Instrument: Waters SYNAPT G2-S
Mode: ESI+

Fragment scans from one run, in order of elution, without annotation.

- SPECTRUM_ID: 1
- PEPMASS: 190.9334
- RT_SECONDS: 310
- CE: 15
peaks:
107.0470 = 32%
107.0840 = 100%
108.0469 = 47%
113.9965 = 47%
115.0569 = 49%
116.0495 = 43%
116.0602 = 30%
123.0832 = 28%
131.0720 = 60%
133.0638 = 34%
133.1042 = 42%
143.0835 = 42%
148.1122 = 28%
148.9921 = 45%
151.0533 = 30%
155.0600 = 28%
165.0694 = 53%
166.0489 = 68%

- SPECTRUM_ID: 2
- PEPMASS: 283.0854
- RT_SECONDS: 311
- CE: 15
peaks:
109.0653 = 41%
110.0063 = 47%
111.9857 = 49%
117.0030 = 59%
124.0744 = 57%
139.9655 = 46%
142.0261 = 60%
147.0788 = 56%
156.0087 = 54%
157.8975 = 41%
174.1610 = 64%
182.0268 = 49%
202.9995 = 46%
209.8703 = 100%
209.8771 = 81%
226.9255 = 62%
228.8833 = 75%
240.0775 = 47%

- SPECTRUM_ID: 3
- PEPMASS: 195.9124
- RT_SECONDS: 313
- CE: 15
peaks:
113.9652 = 56%
114.9688 = 85%
115.9640 = 44%
121.9539 = 88%
124.0847 = 100%
127.0536 = 47%
131.0495 = 58%
138.0629 = 50%
144.0811 = 74%
155.0863 = 56%
162.9743 = 59%
165.0687 = 47%
181.0916 = 44%

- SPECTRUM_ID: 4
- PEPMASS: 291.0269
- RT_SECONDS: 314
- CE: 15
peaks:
107.0503 = 96%
107.9678 = 42%
129.0687 = 43%
131.0846 = 60%
133.9932 = 33%
151.9910 = 100%
154.9774 = 39%
163.9852 = 32%
169.9949 = 49%
174.9861 = 38%
178.0048 = 86%
197.0805 = 46%
208.0222 = 33%
213.0259 = 32%
221.8862 = 33%
223.0053 = 35%
226.1079 = 33%
227.1465 = 36%

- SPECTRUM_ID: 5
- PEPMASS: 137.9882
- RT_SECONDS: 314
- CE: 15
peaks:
115.0570 = 100%

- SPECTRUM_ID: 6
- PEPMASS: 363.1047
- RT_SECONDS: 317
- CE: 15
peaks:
115.0546 = 52%
162.0932 = 56%
187.0032 = 95%
213.0303 = 80%
215.0381 = 59%
216.9646 = 53%
229.8215 = 58%
246.0191 = 63%
246.9894 = 66%
262.8219 = 75%
263.0534 = 100%
265.0780 = 53%
268.2973 = 56%
281.3437 = 80%
283.0284 = 54%
294.8249 = 56%
322.0434 = 71%
363.1003 = 54%

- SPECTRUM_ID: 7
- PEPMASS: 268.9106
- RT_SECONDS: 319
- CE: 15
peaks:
115.0578 = 59%
128.0310 = 54%
129.0655 = 46%
130.9120 = 62%
130.9322 = 78%
145.1011 = 100%
146.0672 = 97%
149.9099 = 61%
153.0703 = 61%
168.0882 = 46%
177.0910 = 46%
182.0688 = 54%
183.0864 = 51%
192.0262 = 47%
208.0945 = 47%
225.0942 = 59%
227.1167 = 64%
228.1732 = 53%

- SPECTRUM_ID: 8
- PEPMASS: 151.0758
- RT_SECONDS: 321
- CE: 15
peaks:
105.0677 = 17%
106.9687 = 12%
107.0504 = 100%
108.0544 = 11%
108.0584 = 21%
113.9630 = 10%
118.0392 = 12%
123.0779 = 34%
123.0841 = 23%
151.0770 = 57%

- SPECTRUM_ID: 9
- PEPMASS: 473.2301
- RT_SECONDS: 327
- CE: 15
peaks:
159.0662 = 62%
214.0895 = 55%
225.0181 = 68%
241.1115 = 54%
267.0326 = 54%
270.1230 = 80%
271.2121 = 54%
272.8523 = 61%
282.0587 = 59%
298.1650 = 98%
301.1343 = 92%
316.0370 = 59%
330.3767 = 73%
344.1923 = 70%
371.0178 = 77%
373.8000 = 54%
403.1655 = 100%
473.2331 = 97%

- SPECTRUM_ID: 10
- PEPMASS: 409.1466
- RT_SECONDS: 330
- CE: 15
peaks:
135.1197 = 11%
145.0310 = 11%
165.0016 = 8%
185.0593 = 8%
187.0449 = 9%
188.0681 = 11%
189.1299 = 9%
195.0726 = 12%
203.1089 = 11%
210.0950 = 30%
217.1066 = 11%
224.0930 = 11%
233.1164 = 100%
235.1316 = 67%
236.1321 = 19%
239.1203 = 29%
253.1150 = 16%
274.1209 = 15%

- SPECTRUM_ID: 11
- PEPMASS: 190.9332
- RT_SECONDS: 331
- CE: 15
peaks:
105.0712 = 36%
106.0635 = 43%
107.0517 = 100%
107.0614 = 35%
108.0463 = 32%
109.1059 = 29%
113.9503 = 36%
114.9607 = 34%
115.0569 = 32%
118.9194 = 27%
130.0791 = 30%
144.0596 = 46%
146.9894 = 36%
147.0763 = 50%
150.9156 = 38%
151.0557 = 41%
164.1084 = 50%
189.0670 = 45%

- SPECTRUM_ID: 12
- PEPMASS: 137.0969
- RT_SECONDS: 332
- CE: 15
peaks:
100.9588 = 45%
103.0541 = 47%
106.0849 = 36%
107.8998 = 57%
110.0142 = 36%
111.8813 = 55%
114.1072 = 36%
124.1207 = 40%
126.9530 = 64%
130.0218 = 36%
133.9056 = 36%
135.1429 = 33%
137.0974 = 100%

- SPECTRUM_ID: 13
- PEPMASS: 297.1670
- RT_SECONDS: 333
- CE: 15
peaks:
111.9977 = 52%
134.0221 = 40%
136.9906 = 91%
142.0755 = 51%
142.9993 = 42%
146.1111 = 57%
148.0015 = 58%
149.9086 = 52%
157.1008 = 44%
161.0632 = 86%
163.9923 = 55%
188.9852 = 60%
194.0714 = 60%
195.0695 = 44%
201.0935 = 100%
225.0846 = 58%
277.9772 = 42%
297.1661 = 89%

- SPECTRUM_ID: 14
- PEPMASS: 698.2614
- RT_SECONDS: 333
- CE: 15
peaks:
110.0695 = 38%
110.0740 = 79%
126.0568 = 49%
142.0720 = 36%
293.1059 = 37%
336.1274 = 42%
466.6744 = 40%
531.1667 = 61%
564.7982 = 41%
592.1400 = 45%
608.8646 = 42%
643.7415 = 64%
644.0064 = 54%
644.4909 = 39%
672.9922 = 36%
678.2390 = 38%
693.2667 = 42%
698.2661 = 100%

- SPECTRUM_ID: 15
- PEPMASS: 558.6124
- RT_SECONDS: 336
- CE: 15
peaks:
110.0704 = 18%
128.0651 = 15%
134.0921 = 11%
149.0002 = 8%
153.0451 = 9%
178.0576 = 8%
193.1113 = 9%
249.0991 = 9%
291.1059 = 10%
328.9730 = 10%
337.2501 = 11%
353.8601 = 9%
383.1817 = 100%
384.1840 = 47%
385.2006 = 16%
450.1944 = 10%
466.1607 = 12%
511.2257 = 12%

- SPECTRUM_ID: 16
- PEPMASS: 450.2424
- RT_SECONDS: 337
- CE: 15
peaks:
132.0774 = 1%
133.8476 = 2%
165.0557 = 1%
182.9106 = 2%
256.9219 = 1%
275.1255 = 1%
277.1387 = 3%
327.3850 = 1%
353.9554 = 2%
354.2680 = 1%
371.3187 = 1%
393.8219 = 2%
394.9949 = 1%
401.8776 = 2%
405.7666 = 1%
406.3250 = 3%
414.8825 = 2%
450.2419 = 100%

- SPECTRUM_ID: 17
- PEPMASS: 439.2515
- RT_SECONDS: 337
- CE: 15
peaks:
117.8916 = 8%
123.0121 = 11%
169.1043 = 8%
194.8146 = 7%
198.0514 = 10%
200.0122 = 8%
212.1034 = 7%
217.9831 = 7%
239.0624 = 8%
269.0800 = 15%
284.0147 = 8%
285.0793 = 19%
307.3316 = 12%
319.0855 = 17%
329.8466 = 8%
384.4534 = 9%
422.0936 = 100%
426.0113 = 13%

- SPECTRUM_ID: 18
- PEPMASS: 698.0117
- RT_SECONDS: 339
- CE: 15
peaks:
110.0727 = 58%
120.0802 = 57%
126.0569 = 37%
148.0480 = 37%
270.0832 = 45%
273.0590 = 48%
316.6682 = 33%
380.8590 = 37%
502.1539 = 77%
514.7759 = 37%
593.8470 = 48%
604.2396 = 48%
644.7382 = 41%
654.2152 = 50%
669.2572 = 100%
680.7115 = 56%
691.0103 = 41%
693.7650 = 43%

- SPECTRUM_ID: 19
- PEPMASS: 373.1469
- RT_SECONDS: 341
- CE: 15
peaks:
100.9749 = 61%
121.0664 = 42%
122.0620 = 63%
135.1196 = 100%
159.0810 = 45%
161.9986 = 49%
177.1273 = 49%
195.0455 = 43%
213.1493 = 51%
233.0854 = 42%
243.0734 = 49%
246.1532 = 49%
278.1449 = 40%
283.1315 = 50%
297.1475 = 46%
315.1229 = 50%
318.6789 = 68%
357.4221 = 46%

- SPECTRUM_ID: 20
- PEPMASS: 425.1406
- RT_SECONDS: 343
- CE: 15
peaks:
104.9933 = 46%
127.0538 = 64%
130.0507 = 57%
147.0788 = 100%
162.2046 = 42%
174.9838 = 43%
209.1173 = 53%
221.0930 = 48%
243.0359 = 42%
249.1143 = 48%
256.1031 = 57%
265.1242 = 76%
282.8080 = 54%
287.1573 = 52%
290.7729 = 48%
296.1586 = 49%
376.0706 = 55%
387.2045 = 43%

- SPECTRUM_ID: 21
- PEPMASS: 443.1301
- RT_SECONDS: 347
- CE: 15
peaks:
131.0849 = 15%
154.0518 = 36%
183.0783 = 12%
201.0604 = 15%
209.0875 = 18%
239.0690 = 18%
265.0550 = 12%
267.0619 = 10%
269.0774 = 18%
271.0933 = 35%
271.1001 = 15%
283.0669 = 36%
323.0564 = 19%
339.0849 = 28%
356.0737 = 11%
363.0232 = 10%
428.1341 = 100%
429.1389 = 47%

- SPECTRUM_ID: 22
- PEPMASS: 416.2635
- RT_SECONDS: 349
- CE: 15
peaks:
107.0863 = 8%
109.0639 = 5%
121.0636 = 5%
129.0760 = 5%
144.1022 = 5%
145.1020 = 4%
164.1538 = 4%
173.1324 = 8%
192.9983 = 5%
201.1293 = 8%
219.1369 = 9%
263.0701 = 5%
282.1129 = 5%
291.1566 = 4%
297.6892 = 4%
321.1742 = 4%
408.1446 = 6%
416.2628 = 100%

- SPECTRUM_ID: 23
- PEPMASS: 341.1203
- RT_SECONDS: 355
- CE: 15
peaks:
107.0507 = 91%
113.9769 = 90%
123.9981 = 57%
129.0679 = 100%
131.0897 = 57%
132.0816 = 62%
138.9847 = 58%
139.9893 = 64%
153.0026 = 56%
154.0077 = 78%
172.0006 = 58%
174.0144 = 75%
182.0026 = 70%
194.0729 = 58%
196.0195 = 62%
254.0639 = 78%
259.0565 = 71%
261.1053 = 84%

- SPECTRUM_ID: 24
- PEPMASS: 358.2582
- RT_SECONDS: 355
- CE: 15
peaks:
117.0710 = 59%
131.0835 = 54%
133.9831 = 57%
141.0017 = 56%
144.1007 = 62%
151.0754 = 56%
157.0523 = 83%
160.0019 = 71%
161.1324 = 59%
162.0542 = 62%
186.9693 = 68%
188.1044 = 100%
200.0154 = 67%
202.0115 = 76%
206.0876 = 57%
246.0332 = 83%
349.3447 = 68%
358.2617 = 72%

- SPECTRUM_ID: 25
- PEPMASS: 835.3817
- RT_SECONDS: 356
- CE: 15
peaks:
295.1500 = 54%
295.1569 = 68%
370.2202 = 53%
389.0628 = 65%
389.2227 = 72%
469.2087 = 73%
493.1213 = 67%
565.2667 = 93%
567.2740 = 58%
614.2640 = 61%
644.3077 = 58%
661.2175 = 53%
675.3954 = 51%
688.8419 = 100%
691.3194 = 65%
726.8243 = 51%
756.6860 = 85%
798.3821 = 74%

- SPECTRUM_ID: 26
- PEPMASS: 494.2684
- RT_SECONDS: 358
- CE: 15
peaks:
153.0221 = 21%
204.9941 = 30%
206.0009 = 20%
219.0125 = 16%
228.0246 = 17%
269.1118 = 16%
273.0606 = 22%
277.0717 = 47%
301.0702 = 18%
317.1037 = 14%
317.1093 = 16%
317.1707 = 13%
318.0538 = 44%
318.1080 = 15%
319.0641 = 100%
320.0680 = 40%
321.0591 = 18%
494.2657 = 21%

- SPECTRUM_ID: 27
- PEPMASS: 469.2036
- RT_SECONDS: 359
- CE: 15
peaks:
137.0960 = 16%
165.0909 = 100%
166.0941 = 8%
207.0712 = 4%
227.1477 = 3%
237.1030 = 4%
243.1432 = 6%
261.1164 = 8%
275.0583 = 4%
279.0717 = 5%
293.1334 = 10%
293.1715 = 26%
294.1736 = 8%
295.1490 = 10%
295.1876 = 16%
295.1949 = 9%
296.1274 = 7%
345.1801 = 9%

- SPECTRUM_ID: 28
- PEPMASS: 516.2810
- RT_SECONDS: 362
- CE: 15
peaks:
156.9987 = 2%
159.1186 = 2%
182.0661 = 2%
199.0243 = 2%
217.0849 = 2%
229.0826 = 2%
237.1671 = 2%
274.9769 = 2%
282.1079 = 2%
295.2313 = 2%
304.1267 = 2%
340.1284 = 2%
343.1917 = 3%
343.2037 = 4%
382.0233 = 2%
400.1219 = 2%
454.2023 = 2%
516.2805 = 100%

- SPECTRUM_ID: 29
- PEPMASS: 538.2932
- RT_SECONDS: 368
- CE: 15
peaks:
125.0087 = 24%
175.1487 = 20%
202.0842 = 18%
226.1002 = 23%
251.1748 = 19%
275.1794 = 22%
293.1884 = 37%
299.1999 = 29%
319.1078 = 25%
323.1567 = 28%
329.1992 = 20%
329.2086 = 100%
329.2185 = 23%
347.2192 = 72%
363.1841 = 19%
365.2306 = 76%
398.1708 = 20%
538.2892 = 42%

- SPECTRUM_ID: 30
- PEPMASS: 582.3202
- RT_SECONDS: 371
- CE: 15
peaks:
171.0453 = 18%
208.1430 = 19%
215.9705 = 20%
237.1118 = 20%
304.1779 = 21%
322.1276 = 16%
349.2288 = 19%
389.1313 = 19%
405.2642 = 39%
407.1462 = 17%
408.1357 = 19%
410.2004 = 32%
437.2488 = 16%
469.2955 = 18%
533.2828 = 16%
557.6672 = 18%
567.6223 = 30%
582.3167 = 100%

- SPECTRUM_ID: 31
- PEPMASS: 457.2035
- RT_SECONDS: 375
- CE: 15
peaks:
103.0541 = 4%
137.0618 = 6%
145.1022 = 4%
171.1178 = 4%
184.0177 = 4%
225.1031 = 5%
228.1026 = 4%
234.1491 = 4%
241.1286 = 3%
262.0764 = 6%
281.1724 = 100%
281.2108 = 4%
282.1777 = 13%
283.1300 = 6%
283.2214 = 4%
325.1340 = 4%
428.1328 = 6%
457.2037 = 13%

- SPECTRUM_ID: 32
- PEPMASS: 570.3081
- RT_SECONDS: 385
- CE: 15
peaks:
178.9965 = 48%
253.2919 = 53%
275.1282 = 79%
329.1739 = 63%
331.2299 = 51%
354.1733 = 56%
371.1772 = 77%
394.1707 = 100%
395.2435 = 69%
395.9825 = 61%
396.2832 = 53%
397.2538 = 76%
412.3199 = 71%
527.2103 = 56%
528.3261 = 74%
566.6131 = 51%
566.6648 = 61%
570.3024 = 55%

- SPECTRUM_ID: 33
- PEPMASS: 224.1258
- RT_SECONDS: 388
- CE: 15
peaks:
107.0840 = 37%
118.0749 = 40%
121.1030 = 41%
128.0645 = 37%
129.0359 = 35%
133.0643 = 100%
149.0981 = 53%
152.0637 = 54%
154.0321 = 46%
155.0836 = 50%
163.0099 = 46%
165.0701 = 47%
166.0526 = 37%
169.1039 = 36%
179.0867 = 41%
181.1017 = 51%
198.0678 = 47%
213.1281 = 46%

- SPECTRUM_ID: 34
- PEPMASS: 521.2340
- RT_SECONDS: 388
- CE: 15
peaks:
199.0644 = 32%
202.1013 = 32%
209.0794 = 32%
211.1475 = 32%
219.0106 = 32%
231.0744 = 41%
253.0999 = 34%
254.1900 = 35%
255.0470 = 32%
333.2140 = 33%
345.1150 = 38%
345.1687 = 90%
345.2002 = 100%
345.2316 = 45%
347.2191 = 78%
348.1857 = 36%
349.2381 = 60%
441.1926 = 35%

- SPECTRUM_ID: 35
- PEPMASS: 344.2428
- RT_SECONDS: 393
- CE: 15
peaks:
100.0389 = 53%
105.0713 = 45%
109.1018 = 53%
123.1188 = 100%
132.0800 = 45%
154.0853 = 58%
173.1287 = 44%
179.0873 = 48%
182.0089 = 46%
197.1295 = 59%
223.1142 = 44%
225.0878 = 70%
225.1652 = 47%
238.0837 = 52%
239.1821 = 54%
247.1462 = 53%
327.3105 = 47%
344.2418 = 48%

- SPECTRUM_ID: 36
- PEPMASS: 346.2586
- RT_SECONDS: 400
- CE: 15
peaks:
105.0697 = 41%
117.0582 = 51%
117.0697 = 53%
147.0481 = 69%
147.0855 = 47%
147.1176 = 42%
148.1055 = 55%
192.1443 = 43%
192.8722 = 41%
201.1110 = 57%
221.1306 = 56%
227.1800 = 41%
242.2020 = 73%
245.0263 = 44%
247.0104 = 42%
257.1288 = 46%
305.2308 = 56%
346.2557 = 100%

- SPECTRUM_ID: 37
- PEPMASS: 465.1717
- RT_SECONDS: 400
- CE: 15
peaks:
141.0710 = 49%
143.0850 = 75%
145.1011 = 61%
159.1186 = 46%
173.1304 = 53%
197.1328 = 62%
213.0228 = 61%
225.1670 = 59%
239.0717 = 52%
289.1380 = 99%
291.1358 = 57%
291.1537 = 68%
291.1596 = 55%
293.1725 = 71%
336.2346 = 80%
353.2505 = 100%
402.2675 = 75%
411.2666 = 48%

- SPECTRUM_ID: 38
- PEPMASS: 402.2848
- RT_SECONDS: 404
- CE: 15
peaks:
116.9861 = 17%
121.1018 = 16%
130.0658 = 23%
133.1029 = 19%
134.9865 = 16%
174.1406 = 24%
189.1615 = 19%
189.1686 = 19%
211.0380 = 17%
212.1108 = 22%
213.0425 = 16%
220.0183 = 19%
268.1393 = 17%
296.3523 = 18%
318.1019 = 17%
320.7970 = 19%
363.1095 = 35%
402.2832 = 100%

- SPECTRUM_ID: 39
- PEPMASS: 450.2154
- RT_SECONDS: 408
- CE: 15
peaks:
159.0451 = 2%
189.0897 = 2%
275.1607 = 100%
276.1628 = 12%
277.1764 = 22%
278.1750 = 3%
307.1127 = 2%
307.1490 = 2%
344.1837 = 3%
361.1938 = 2%
410.1659 = 2%
410.1955 = 3%

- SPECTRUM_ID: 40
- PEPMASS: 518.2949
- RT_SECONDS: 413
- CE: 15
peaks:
140.0823 = 5%
185.1390 = 9%
197.1508 = 7%
230.1159 = 6%
283.1948 = 5%
293.1859 = 5%
327.2316 = 5%
342.2092 = 14%
342.2603 = 14%
343.1889 = 100%
344.1909 = 16%
345.1707 = 6%
345.1969 = 11%
345.2388 = 44%
366.7558 = 6%
371.2282 = 8%
501.3031 = 6%
518.2975 = 30%

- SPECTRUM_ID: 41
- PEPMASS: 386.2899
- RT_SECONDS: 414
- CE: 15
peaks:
105.0704 = 68%
115.0514 = 40%
117.1577 = 42%
119.0858 = 66%
143.0842 = 42%
145.1013 = 58%
157.1041 = 63%
185.1318 = 52%
189.1629 = 64%
197.1345 = 74%
213.1525 = 42%
230.1937 = 40%
259.9614 = 46%
275.1786 = 46%
283.1867 = 45%
286.9464 = 39%
371.2613 = 45%
386.2879 = 100%

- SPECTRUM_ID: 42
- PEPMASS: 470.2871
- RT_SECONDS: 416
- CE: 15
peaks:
123.0446 = 3%
189.0944 = 3%
258.9051 = 4%
260.1341 = 3%
274.0516 = 4%
280.2580 = 4%
293.1243 = 8%
293.1716 = 6%
304.1495 = 3%
317.2117 = 3%
323.1429 = 5%
343.1335 = 6%
391.1006 = 3%
396.1705 = 3%
397.2557 = 4%
441.8322 = 3%
454.2971 = 4%
470.2882 = 100%

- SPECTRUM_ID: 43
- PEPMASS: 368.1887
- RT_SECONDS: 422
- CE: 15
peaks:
106.0733 = 32%
117.0702 = 30%
120.0782 = 29%
130.0732 = 30%
131.0835 = 38%
135.0447 = 41%
139.0074 = 30%
144.0882 = 44%
145.1003 = 100%
147.9519 = 31%
153.0551 = 44%
157.0672 = 31%
171.1159 = 29%
175.1109 = 29%
206.0943 = 29%
209.1162 = 68%
222.0773 = 31%
269.0822 = 40%

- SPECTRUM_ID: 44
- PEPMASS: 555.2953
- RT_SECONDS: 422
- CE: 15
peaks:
159.1199 = 65%
165.0924 = 90%
210.1184 = 48%
277.1493 = 48%
284.9289 = 49%
301.1798 = 55%
320.0852 = 62%
322.0448 = 49%
353.2033 = 62%
376.6811 = 54%
379.2474 = 100%
379.2836 = 65%
381.2202 = 61%
381.2590 = 75%
381.2840 = 69%
381.2943 = 72%
425.2132 = 76%
494.3167 = 79%

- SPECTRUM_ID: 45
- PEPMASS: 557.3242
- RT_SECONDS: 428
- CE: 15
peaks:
130.0495 = 15%
144.1063 = 9%
190.1711 = 9%
204.9721 = 13%
215.1812 = 10%
279.1598 = 12%
301.1923 = 10%
321.1987 = 13%
363.2711 = 14%
381.2297 = 11%
382.1088 = 9%
383.2191 = 51%
385.1980 = 13%
439.2244 = 12%
508.4885 = 10%
509.2309 = 11%
519.2903 = 10%
557.3216 = 100%

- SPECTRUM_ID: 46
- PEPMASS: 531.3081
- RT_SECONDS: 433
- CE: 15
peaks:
122.0290 = 6%
130.0844 = 6%
189.1634 = 6%
207.1781 = 6%
238.0629 = 5%
309.2053 = 7%
356.1499 = 9%
359.2189 = 15%
391.7123 = 6%
398.1913 = 14%
399.1955 = 17%
415.1815 = 5%
424.2542 = 8%
455.2085 = 7%
470.2834 = 12%
486.2499 = 7%
501.2155 = 5%
531.3123 = 100%

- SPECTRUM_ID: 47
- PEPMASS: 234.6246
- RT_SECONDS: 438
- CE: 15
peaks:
106.0192 = 92%
110.0953 = 45%
132.9024 = 42%
132.9070 = 67%
133.0475 = 63%
133.0848 = 35%
145.0362 = 33%
145.0793 = 32%
147.9150 = 43%
151.0761 = 33%
151.9208 = 57%
151.9911 = 62%
153.0680 = 49%
154.8985 = 50%
156.8914 = 100%
163.0107 = 68%
175.0241 = 47%
233.0053 = 33%

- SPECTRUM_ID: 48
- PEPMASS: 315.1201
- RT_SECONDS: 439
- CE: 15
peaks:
105.0677 = 15%
119.9339 = 15%
124.9438 = 15%
148.9842 = 14%
154.0645 = 14%
165.9109 = 14%
167.1189 = 24%
168.8768 = 17%
194.1114 = 28%
215.1545 = 17%
220.9810 = 14%
241.0901 = 18%
246.0330 = 21%
250.1578 = 15%
272.3037 = 15%
272.8017 = 17%
301.1896 = 14%
315.1231 = 100%

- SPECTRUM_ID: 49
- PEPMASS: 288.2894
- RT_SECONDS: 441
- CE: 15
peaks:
105.0695 = 67%
106.0870 = 100%
119.0900 = 76%
128.0199 = 51%
132.0840 = 58%
141.0667 = 69%
141.0719 = 79%
146.1099 = 53%
149.0822 = 76%
153.0430 = 64%
167.0842 = 53%
195.0820 = 49%
213.0802 = 76%
213.1662 = 49%
227.1436 = 49%
231.9323 = 73%
242.2448 = 58%
243.1482 = 49%

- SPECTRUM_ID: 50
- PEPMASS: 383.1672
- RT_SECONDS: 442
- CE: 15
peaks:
121.0998 = 80%
136.1114 = 48%
143.0795 = 49%
147.1184 = 100%
163.1146 = 39%
166.1702 = 51%
183.0983 = 52%
192.1447 = 69%
213.1677 = 57%
215.1813 = 43%
227.0719 = 49%
248.8895 = 56%
264.8212 = 41%
278.3262 = 69%
279.0934 = 43%
302.7840 = 41%
304.1639 = 69%
379.3921 = 69%

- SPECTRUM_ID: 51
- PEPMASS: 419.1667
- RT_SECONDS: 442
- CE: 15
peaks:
107.0864 = 57%
109.0991 = 45%
111.0463 = 100%
132.9059 = 54%
152.0503 = 50%
155.1080 = 52%
170.0436 = 48%
172.9916 = 43%
177.0072 = 41%
199.0184 = 41%
201.0738 = 55%
230.0835 = 57%
268.1829 = 52%
321.1749 = 55%
337.8922 = 54%
377.2157 = 52%
387.8764 = 57%
394.1948 = 43%

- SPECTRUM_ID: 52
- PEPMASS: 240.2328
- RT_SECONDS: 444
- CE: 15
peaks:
105.0134 = 58%
111.9602 = 45%
122.9745 = 39%
127.1313 = 50%
157.1017 = 39%
158.0974 = 41%
159.0882 = 37%
167.0896 = 43%
177.0017 = 35%
186.1092 = 60%
186.1302 = 35%
188.0774 = 85%
197.0845 = 43%
197.9714 = 45%
203.1712 = 43%
209.8734 = 41%
233.0834 = 79%
240.2327 = 100%

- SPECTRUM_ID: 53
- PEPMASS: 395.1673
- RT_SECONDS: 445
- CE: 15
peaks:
119.0863 = 79%
129.0681 = 58%
144.9319 = 71%
150.0920 = 68%
175.1458 = 61%
190.2046 = 61%
211.1089 = 63%
212.9944 = 61%
213.0546 = 61%
239.1790 = 63%
255.2155 = 66%
281.8005 = 95%
294.8978 = 58%
297.1517 = 58%
340.1819 = 95%
350.6778 = 61%
393.4120 = 100%
395.1640 = 100%

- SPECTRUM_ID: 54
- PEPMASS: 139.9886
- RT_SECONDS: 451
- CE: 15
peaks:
123.0917 = 100%

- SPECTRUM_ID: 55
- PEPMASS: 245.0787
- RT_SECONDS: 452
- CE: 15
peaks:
115.0568 = 81%
126.0214 = 69%
129.0723 = 74%
146.1069 = 57%
154.0690 = 69%
156.9490 = 60%
159.1158 = 62%
165.0731 = 57%
174.1000 = 67%
175.0726 = 48%
179.9796 = 48%
189.0934 = 100%
189.0998 = 99%
190.0978 = 86%
202.1008 = 79%
203.1046 = 87%
203.1118 = 64%
204.0328 = 50%

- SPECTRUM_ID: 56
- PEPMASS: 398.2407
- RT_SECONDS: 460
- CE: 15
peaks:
382.2084 = 1%
398.2406 = 100%

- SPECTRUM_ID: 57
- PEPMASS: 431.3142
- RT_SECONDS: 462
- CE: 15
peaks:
146.0646 = 39%
154.0449 = 37%
185.0969 = 96%
207.0831 = 35%
215.0524 = 35%
239.0663 = 56%
242.8988 = 37%
251.1190 = 44%
251.8086 = 43%
257.1557 = 39%
286.7926 = 100%
303.0068 = 50%
325.1420 = 37%
328.8016 = 43%
348.4001 = 63%
351.0551 = 37%
388.2552 = 54%
399.0130 = 46%

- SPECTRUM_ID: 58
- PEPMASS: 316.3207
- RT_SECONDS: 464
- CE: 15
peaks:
106.0866 = 36%
107.0778 = 22%
107.0885 = 39%
135.0826 = 14%
151.0788 = 20%
160.8351 = 26%
167.0133 = 16%
174.1009 = 28%
189.0568 = 13%
191.1429 = 17%
198.1168 = 35%
213.8817 = 28%
219.1549 = 13%
236.9214 = 13%
251.9417 = 30%
264.1930 = 25%
283.2855 = 20%
316.3178 = 100%

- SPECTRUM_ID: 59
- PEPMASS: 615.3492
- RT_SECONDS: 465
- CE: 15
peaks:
119.0070 = 44%
184.8910 = 70%
217.0309 = 98%
268.2617 = 44%
297.0956 = 86%
304.8095 = 94%
305.2040 = 58%
321.0455 = 64%
325.2413 = 56%
399.8033 = 50%
427.7811 = 56%
441.2963 = 100%
444.1871 = 68%
479.1580 = 82%
501.2184 = 52%
525.5016 = 56%
573.1899 = 48%
615.3483 = 98%

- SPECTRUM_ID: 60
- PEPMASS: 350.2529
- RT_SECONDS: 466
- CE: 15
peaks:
115.0925 = 100%
115.0965 = 75%
117.0440 = 60%
135.1146 = 58%
143.0880 = 50%
143.1064 = 51%
144.0943 = 44%
145.0846 = 46%
171.1196 = 50%
179.1458 = 46%
183.0803 = 56%
193.0482 = 42%
214.0952 = 60%
237.1536 = 60%
273.1527 = 44%
329.2893 = 48%
330.0696 = 48%
335.0076 = 42%
